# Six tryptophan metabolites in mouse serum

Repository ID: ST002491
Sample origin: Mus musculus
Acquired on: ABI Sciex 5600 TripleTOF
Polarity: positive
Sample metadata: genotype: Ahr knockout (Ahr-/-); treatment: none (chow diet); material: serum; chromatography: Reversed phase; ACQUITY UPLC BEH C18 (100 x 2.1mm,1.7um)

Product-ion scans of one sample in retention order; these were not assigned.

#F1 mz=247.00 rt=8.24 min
159.0924 (1.000)
247.0005 (0.623)

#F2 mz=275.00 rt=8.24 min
130.0636 (1.000)
229.0994 (0.915)
132.0799 (0.729)
188.0685 (0.497)
211.0802 (0.351)
146.0615 (0.110)
117.0733 (0.065)

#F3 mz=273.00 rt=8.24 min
143.0699 (1.000)
169.0914 (0.815)
143.0927 (0.750)
69.0665 (0.434)

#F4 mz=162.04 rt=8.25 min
73.0285 (1.000)
116.0692 (0.412)
70.0662 (0.079)
82.0121 (0.076)

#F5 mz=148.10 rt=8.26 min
103.9640 (1.000)

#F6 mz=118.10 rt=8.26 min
58.0659 (1.000)
72.9369 (0.801)
71.9281 (0.356)
59.0728 (0.252)
89.9400 (0.213)
55.9341 (0.213)
76.9309 (0.106)

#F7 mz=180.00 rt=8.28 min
105.0680 (1.000)

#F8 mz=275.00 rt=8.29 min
130.0650 (1.000)
159.0888 (0.503)
146.0616 (0.482)
229.0863 (0.362)
229.1099 (0.362)
215.9756 (0.351)
188.0637 (0.219)
183.0911 (0.216)
170.0573 (0.208)
233.9813 (0.122)
118.0621 (0.087)

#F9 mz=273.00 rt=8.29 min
169.0985 (1.000)
213.1637 (0.561)
193.0391 (0.534)
141.0899 (0.457)
81.0721 (0.346)
131.0828 (0.293)
91.0521 (0.245)
84.0805 (0.235)

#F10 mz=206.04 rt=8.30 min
117.0620 (1.000)

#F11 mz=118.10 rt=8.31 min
58.0647 (1.000)
72.9367 (0.799)
71.9287 (0.338)
89.9388 (0.250)
59.0736 (0.243)
55.9340 (0.170)
76.9320 (0.145)
91.0556 (0.033)

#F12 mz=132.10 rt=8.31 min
90.9037 (1.000)
72.9375 (0.453)
62.9282 (0.210)
71.9292 (0.169)
73.9379 (0.169)
90.9407 (0.140)
86.0975 (0.121)
89.9410 (0.093)
55.9334 (0.086)
72.9289 (0.084)
113.9543 (0.035)

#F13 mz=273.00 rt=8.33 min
81.0715 (1.000)
183.0388 (0.918)
144.0374 (0.592)
91.0576 (0.471)
123.0775 (0.411)
151.0738 (0.303)
79.0532 (0.219)
169.0896 (0.160)
157.0967 (0.155)

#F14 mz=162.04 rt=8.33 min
73.0288 (1.000)
116.0690 (0.569)
57.9365 (0.087)
117.0718 (0.074)
79.0563 (0.061)
72.9356 (0.058)
72.0433 (0.039)
70.0610 (0.038)

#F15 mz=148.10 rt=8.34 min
130.0255 (1.000)

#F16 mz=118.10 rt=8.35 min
58.0642 (1.000)
72.9376 (0.804)
71.9286 (0.385)
89.9396 (0.267)
55.9333 (0.222)
59.0714 (0.196)
59.9289 (0.105)
76.9326 (0.070)
56.9407 (0.045)

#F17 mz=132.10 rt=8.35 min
90.9027 (1.000)
72.9351 (0.800)
73.9377 (0.718)
89.9398 (0.414)
71.9289 (0.312)
62.9266 (0.237)
55.9362 (0.188)
90.9757 (0.106)
90.9397 (0.080)
61.9251 (0.066)
56.9326 (0.063)
62.9324 (0.044)

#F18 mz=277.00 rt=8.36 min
277.1425 (1.000)
277.2174 (0.200)
277.1157 (0.200)

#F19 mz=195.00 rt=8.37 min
91.0524 (1.000)
121.0617 (0.721)
79.0535 (0.524)
149.1342 (0.480)
133.1017 (0.453)
177.0930 (0.174)
152.0599 (0.162)
95.0489 (0.128)

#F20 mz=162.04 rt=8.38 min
73.0285 (1.000)
116.0691 (0.579)
70.0635 (0.140)
144.0603 (0.075)

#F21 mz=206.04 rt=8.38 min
160.0938 (1.000)

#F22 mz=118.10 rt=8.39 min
72.9381 (1.000)
58.0655 (0.954)
71.9312 (0.309)
55.9340 (0.299)
59.0734 (0.276)
89.9395 (0.190)
76.9323 (0.126)
56.9449 (0.039)

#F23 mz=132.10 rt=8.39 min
72.9371 (1.000)
90.9017 (0.862)
55.9341 (0.425)
71.9268 (0.396)
113.9590 (0.358)
73.9379 (0.318)
62.9281 (0.282)
90.9368 (0.228)
90.9477 (0.183)
89.9378 (0.151)
114.9737 (0.103)
103.9541 (0.033)
90.9423 (0.030)

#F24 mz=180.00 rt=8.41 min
106.0718 (1.000)

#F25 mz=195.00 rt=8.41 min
135.0842 (1.000)
149.0962 (0.840)
135.1248 (0.750)
177.0920 (0.687)
131.0910 (0.394)
91.0502 (0.246)
65.0437 (0.208)
121.0634 (0.189)
136.0510 (0.100)

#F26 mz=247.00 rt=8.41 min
211.1312 (1.000)
229.0869 (0.287)
165.1237 (0.244)
219.0528 (0.211)
229.1465 (0.072)
91.0516 (0.045)

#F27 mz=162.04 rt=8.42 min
73.0281 (1.000)
116.0720 (0.427)
70.0644 (0.156)
56.9662 (0.062)
55.9350 (0.062)
82.0141 (0.056)
57.9285 (0.047)
58.9412 (0.032)

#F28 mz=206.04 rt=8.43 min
79.0582 (1.000)
161.9960 (0.358)
132.0421 (0.323)
73.0261 (0.240)

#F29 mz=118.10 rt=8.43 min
58.0652 (1.000)
72.9372 (0.975)
71.9301 (0.434)
89.9391 (0.341)
59.0733 (0.276)
55.9345 (0.173)
98.9617 (0.048)
76.9308 (0.037)
76.9396 (0.031)

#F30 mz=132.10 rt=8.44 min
90.9036 (1.000)
72.9333 (0.911)
73.9358 (0.430)
62.9298 (0.371)
71.9317 (0.365)
55.9323 (0.363)
89.9402 (0.167)
90.9431 (0.134)
90.9745 (0.134)
56.9364 (0.133)
113.9566 (0.075)
103.9526 (0.072)
73.9459 (0.060)
62.9832 (0.056)
61.9291 (0.055)

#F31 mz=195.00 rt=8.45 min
135.0788 (1.000)
163.0742 (0.541)
91.0545 (0.359)
107.0866 (0.243)
135.1210 (0.219)
77.0416 (0.208)
121.0596 (0.207)
149.0883 (0.201)
79.0548 (0.167)
105.0680 (0.145)
149.1006 (0.115)
55.9338 (0.106)
107.0823 (0.097)
136.0839 (0.055)

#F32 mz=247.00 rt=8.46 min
211.1386 (1.000)
229.1228 (0.447)
119.0850 (0.429)
151.0729 (0.363)
137.0930 (0.345)
131.0917 (0.338)
91.0546 (0.282)
229.0818 (0.223)
229.1420 (0.149)
229.1570 (0.149)

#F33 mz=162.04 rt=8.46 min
73.0291 (1.000)
116.0716 (0.505)
70.0659 (0.102)

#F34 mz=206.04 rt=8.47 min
160.0217 (1.000)
134.0646 (0.687)
164.9064 (0.508)
116.0533 (0.426)

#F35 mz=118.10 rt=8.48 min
58.0647 (1.000)
72.9371 (0.710)
71.9286 (0.274)
59.0721 (0.256)
55.9336 (0.228)
89.9396 (0.190)

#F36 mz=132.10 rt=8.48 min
90.9021 (1.000)
62.9294 (0.479)
73.9374 (0.457)
72.9369 (0.269)
86.0937 (0.251)
89.9396 (0.205)
72.9283 (0.177)
71.9285 (0.172)
55.9345 (0.121)
90.9433 (0.052)

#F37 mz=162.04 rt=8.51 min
73.0281 (1.000)
144.0679 (0.204)
116.0658 (0.110)
116.0775 (0.073)
58.9434 (0.070)
55.9347 (0.051)
98.9631 (0.045)
70.0635 (0.038)

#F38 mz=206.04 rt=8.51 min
160.0232 (1.000)
160.0759 (0.750)

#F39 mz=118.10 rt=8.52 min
72.9380 (1.000)
58.0643 (0.930)
71.9282 (0.550)
59.0729 (0.337)
55.9335 (0.265)
89.9410 (0.206)
76.9272 (0.048)
56.9404 (0.033)

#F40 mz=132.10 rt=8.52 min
72.9359 (1.000)
90.9007 (0.752)
113.9533 (0.462)
71.9304 (0.426)
62.9293 (0.360)
73.9377 (0.335)
89.9404 (0.146)
55.9318 (0.127)
90.9410 (0.088)
62.9386 (0.049)

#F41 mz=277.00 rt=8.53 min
246.8309 (1.000)

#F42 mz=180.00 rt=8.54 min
134.0968 (1.000)

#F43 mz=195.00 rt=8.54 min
121.0667 (1.000)
177.0885 (0.907)
163.0779 (0.442)
163.0885 (0.435)
151.0539 (0.419)
77.0405 (0.199)
69.0663 (0.189)
165.0702 (0.146)
130.9205 (0.130)
95.0435 (0.111)

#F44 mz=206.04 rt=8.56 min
160.0671 (1.000)

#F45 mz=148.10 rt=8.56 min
71.9284 (1.000)

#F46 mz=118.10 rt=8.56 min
72.9376 (1.000)
58.0652 (0.645)
59.0729 (0.190)
71.9305 (0.171)
55.9336 (0.145)
89.9411 (0.122)
76.9307 (0.051)
56.9417 (0.041)
59.9296 (0.040)
61.9280 (0.034)

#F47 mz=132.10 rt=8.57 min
90.9025 (1.000)
72.9340 (0.918)
73.9372 (0.435)
71.9295 (0.402)
90.9403 (0.342)
89.9399 (0.269)
55.9331 (0.198)
62.9301 (0.186)
113.9590 (0.094)

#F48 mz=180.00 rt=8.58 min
139.0038 (1.000)
120.9492 (0.535)
95.0174 (0.407)
91.0539 (0.171)
66.9865 (0.147)

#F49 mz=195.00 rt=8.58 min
177.0582 (1.000)
135.0831 (0.655)
123.0526 (0.625)
154.0308 (0.467)
149.1336 (0.459)
131.0814 (0.430)
54.9845 (0.418)
163.0688 (0.240)
149.1035 (0.230)

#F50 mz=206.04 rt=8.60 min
73.0285 (1.000)

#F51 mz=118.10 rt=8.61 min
58.0653 (1.000)
72.9374 (0.822)
71.9291 (0.394)
55.9343 (0.256)
89.9378 (0.203)
59.0721 (0.202)
76.9365 (0.094)
57.8882 (0.057)
56.0494 (0.032)

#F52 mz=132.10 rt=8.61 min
72.9356 (1.000)
90.9023 (0.948)
73.9400 (0.703)
62.9283 (0.389)
89.9386 (0.310)
71.9289 (0.300)
55.9343 (0.233)
88.0150 (0.164)
90.9415 (0.125)
113.9596 (0.093)
71.9343 (0.074)
61.9284 (0.034)

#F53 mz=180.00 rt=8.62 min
139.0016 (1.000)
133.0807 (0.587)
66.9832 (0.555)
66.9945 (0.417)
139.0133 (0.400)
120.9601 (0.187)

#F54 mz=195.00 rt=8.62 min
137.0762 (1.000)
163.0729 (0.955)
121.0707 (0.940)
138.0975 (0.878)
159.1290 (0.808)
79.0532 (0.760)
138.1086 (0.753)
137.0886 (0.750)
57.0482 (0.645)
81.0026 (0.576)
139.1032 (0.504)
136.0930 (0.498)
159.1192 (0.269)
55.0548 (0.238)
95.0862 (0.208)

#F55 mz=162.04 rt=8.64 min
73.0276 (1.000)
116.0737 (0.483)
70.0663 (0.132)
119.0712 (0.125)
126.8908 (0.065)
98.9617 (0.057)
144.0687 (0.034)

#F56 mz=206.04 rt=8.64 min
206.0908 (1.000)

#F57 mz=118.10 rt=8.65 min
72.9362 (1.000)
58.0653 (0.873)
71.9286 (0.535)
59.0734 (0.314)
55.9343 (0.276)
89.9395 (0.244)
59.9304 (0.043)
76.9270 (0.040)

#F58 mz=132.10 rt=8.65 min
73.9365 (1.000)
90.9015 (0.868)
71.9309 (0.670)
72.9357 (0.586)
90.9409 (0.427)
113.9566 (0.390)
89.9385 (0.330)
62.9281 (0.251)
72.9286 (0.229)
55.9329 (0.182)
77.0368 (0.085)
62.9335 (0.077)
132.1038 (0.056)
56.9349 (0.055)
103.9555 (0.050)

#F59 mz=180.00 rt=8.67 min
120.9554 (1.000)
108.0800 (0.315)

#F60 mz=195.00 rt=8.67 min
138.1012 (1.000)
137.0906 (0.664)
193.1599 (0.259)
177.0885 (0.247)
163.0677 (0.237)
159.1192 (0.235)
154.0254 (0.231)
77.0380 (0.163)
121.0750 (0.153)
108.0727 (0.145)
107.0480 (0.144)
117.0650 (0.101)
121.0683 (0.077)
152.0618 (0.057)
149.0981 (0.057)
108.0624 (0.048)
83.0451 (0.042)

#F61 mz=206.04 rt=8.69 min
160.0770 (1.000)
144.8672 (0.951)
165.0427 (0.762)
147.0578 (0.719)
121.0546 (0.652)
116.0587 (0.639)
73.0287 (0.169)

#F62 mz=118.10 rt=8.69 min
58.0648 (1.000)
72.9366 (0.735)
89.9394 (0.347)
71.9294 (0.306)
59.0726 (0.290)
55.9334 (0.199)
56.9410 (0.043)

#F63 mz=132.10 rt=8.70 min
72.9346 (1.000)
90.9018 (0.946)
62.9294 (0.487)
71.9300 (0.461)
90.9415 (0.366)
56.9352 (0.193)
55.9339 (0.144)

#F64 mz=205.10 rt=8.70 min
149.0241 (1.000)
147.0732 (0.568)
117.0576 (0.422)
159.0869 (0.394)
145.0559 (0.376)
65.0411 (0.252)
91.0545 (0.223)
145.0471 (0.188)

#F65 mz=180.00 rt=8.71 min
138.9711 (1.000)
152.0655 (0.349)

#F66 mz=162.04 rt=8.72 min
73.0282 (1.000)
116.0698 (0.551)
70.0651 (0.494)

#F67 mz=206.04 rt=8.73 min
160.0773 (1.000)
132.0787 (0.987)
117.0596 (0.558)
115.0539 (0.276)
146.0587 (0.208)
132.0457 (0.148)
118.0593 (0.140)
55.0185 (0.127)
142.0680 (0.102)
123.0274 (0.095)

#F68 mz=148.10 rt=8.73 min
65.0359 (1.000)

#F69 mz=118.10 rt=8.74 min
58.0644 (1.000)
59.0730 (0.285)
72.9369 (0.217)
89.9400 (0.193)
55.9349 (0.115)
71.9283 (0.107)

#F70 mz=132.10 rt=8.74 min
72.9308 (1.000)
90.9027 (0.837)
77.0399 (0.385)
71.9253 (0.372)
55.9379 (0.328)
51.0225 (0.314)
73.9402 (0.252)
56.9667 (0.110)

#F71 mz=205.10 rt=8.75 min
145.0527 (1.000)
117.0512 (0.412)
117.0624 (0.412)
187.0660 (0.312)
146.0638 (0.184)
144.0487 (0.183)
115.0536 (0.163)
89.0323 (0.144)
89.0496 (0.144)
149.0309 (0.140)
145.0769 (0.138)
91.0533 (0.127)
103.0521 (0.116)
177.1299 (0.101)
90.0448 (0.072)
81.0657 (0.034)
81.0733 (0.034)
67.0557 (0.031)

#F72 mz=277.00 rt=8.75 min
277.1388 (1.000)
277.0803 (0.652)

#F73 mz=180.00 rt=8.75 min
73.0270 (1.000)

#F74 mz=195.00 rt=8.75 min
163.0788 (1.000)
95.0896 (0.470)
95.0517 (0.352)
91.0528 (0.115)
